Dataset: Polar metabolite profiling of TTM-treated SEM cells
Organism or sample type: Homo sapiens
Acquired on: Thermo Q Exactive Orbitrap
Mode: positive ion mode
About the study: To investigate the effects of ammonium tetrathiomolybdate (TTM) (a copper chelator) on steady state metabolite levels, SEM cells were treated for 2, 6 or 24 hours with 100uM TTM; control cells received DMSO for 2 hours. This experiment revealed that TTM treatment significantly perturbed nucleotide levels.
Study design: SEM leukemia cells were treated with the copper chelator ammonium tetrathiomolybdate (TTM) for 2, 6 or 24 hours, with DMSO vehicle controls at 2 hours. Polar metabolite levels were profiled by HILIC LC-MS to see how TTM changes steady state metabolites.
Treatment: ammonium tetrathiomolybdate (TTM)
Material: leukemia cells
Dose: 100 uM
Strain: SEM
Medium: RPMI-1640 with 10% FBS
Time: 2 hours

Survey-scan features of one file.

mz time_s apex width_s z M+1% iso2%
172.117 598 1.7e5 8 - - -
418.099 598 1.4e5 12 - - -
280.151 598 1.4e5 7 - - -
103.039 598 1.3e5 5 - - -
270.045 599 4.8e5 27 - - -
360.141 599 3.0e5 32 - - -
625.116 599 2.9e5 14 - - -
166.086 599 1.8e5 7 - - -
295.212 599 1.7e5 71 - - -
428.141 599 1.6e5 100 - - -
181.061 599 1.4e5 5 - - -
188.092 599 1.3e5 12 - - -
316.114 599 1.1e5 8 - - -
138.055 600 7.6e5 20 - - -
630.072 600 6.0e5 17 1 22 -
791.157 600 4.1e5 9 - - -
405.010 600 3.3e5 15 - - -
244.049 600 2.2e5 10 - - -
198.040 600 2.0e5 17 - - -
576.179 600 1.5e5 23 - - -
349.125 600 1.5e5 58 - - -
357.123 600 1.5e5 12 - - -
132.102 600 1.3e5 10 - - -
214.228 600 1.2e5 21 - - -
167.068 601 7.4e5 20 - - -
374.109 601 6.4e5 30 - - -
359.061 601 6.4e5 22 - - -
279.130 601 3.1e5 14 - - -
422.037 601 2.8e5 17 - - -
104.104 601 2.7e5 30 - - -
324.060 601 2.3e5 14 - - -
207.060 601 2.2e5 36 - - -
72.045 601 2.1e5 25 - - -
813.139 601 1.7e5 14 - - -
266.116 601 1.5e5 16 - - -
356.131 601 1.2e5 15 - - -
348.130 601 9.7e4 7 - - -
394.135 602 5.0e5 29 - - -
104.111 602 2.8e5 20 - - -
542.137 602 1.9e5 16 - - -
322.018 602 1.4e5 8 - - -
166.077 604 8.6e5 18 - - -
122.072 604 2.3e5 36 - - -
207.098 604 9.9e4 8 - - -
166.081 605 5.0e5 21 - - -
339.121 605 4.3e5 15 - - -
615.156 605 3.3e5 12 - - -
260.054 605 2.4e5 13 - - -
192.068 605 2.4e5 23 - - -
757.090 605 2.0e5 17 - - -
377.159 605 2.0e5 20 - - -
188.053 605 1.9e5 9 - - -
263.077 605 1.9e5 32 - - -
348.071 606 1.8e5 37 - - -
155.107 606 1.6e5 17 - - -
284.033 606 1.6e5 27 - - -
166.086 606 1.5e5 16 - - -
103.039 606 1.4e5 5 - - -
117.139 606 1.2e5 13 - - -
196.082 607 5.6e5 23 - - -
117.114 607 4.2e5 17 - - -
377.120 607 1.4e5 40 - - -
112.095 607 1.4e5 15 - - -
315.119 607 1.4e5 13 - - -
269.049 607 1.2e5 16 - - -
255.065 608 1.4e5 8 - - -
233.066 609 6.9e5 14 - - -
340.065 609 2.2e5 16 - - -
234.109 609 1.1e5 6 - - -
318.119 609 1.0e5 10 - - -
361.125 609 8.8e4 8 - - -
265.112 611 9.6e5 25 - - -
231.098 611 4.9e5 15 - - -
215.056 611 4.7e5 13 - - -
103.131 611 1.4e5 21 - - -
95.061 611 1.4e5 23 - - -
277.140 611 1.3e5 7 - - -
216.087 611 1.3e5 9 - - -
181.061 611 1.3e5 13 - - -
442.120 611 1.2e5 15 - - -
482.407 611 1.2e5 10 - - -
191.067 612 4.0e5 31 - - -
278.124 612 2.7e5 21 - - -
151.097 612 2.0e5 524 - - -
178.123 612 2.0e5 121 - - -
360.114 612 1.9e5 36 - - -
444.136 612 1.9e5 25 - - -
323.117 612 1.4e5 34 - - -
456.136 612 1.3e5 10 - - -
252.049 612 1.1e5 21 - - -
220.046 613 1.5e5 10 - - -
367.095 613 1.5e5 18 - - -
166.098 613 1.4e5 40 - - -
109.076 613 1.0e5 8 - - -
289.054 614 5.5e5 13 - - -
231.070 614 5.0e5 45 - - -
171.041 614 2.0e5 12 - - -
349.055 614 1.9e5 10 - - -
98.097 614 1.8e5 47 - - -
276.119 614 1.8e5 31 - - -
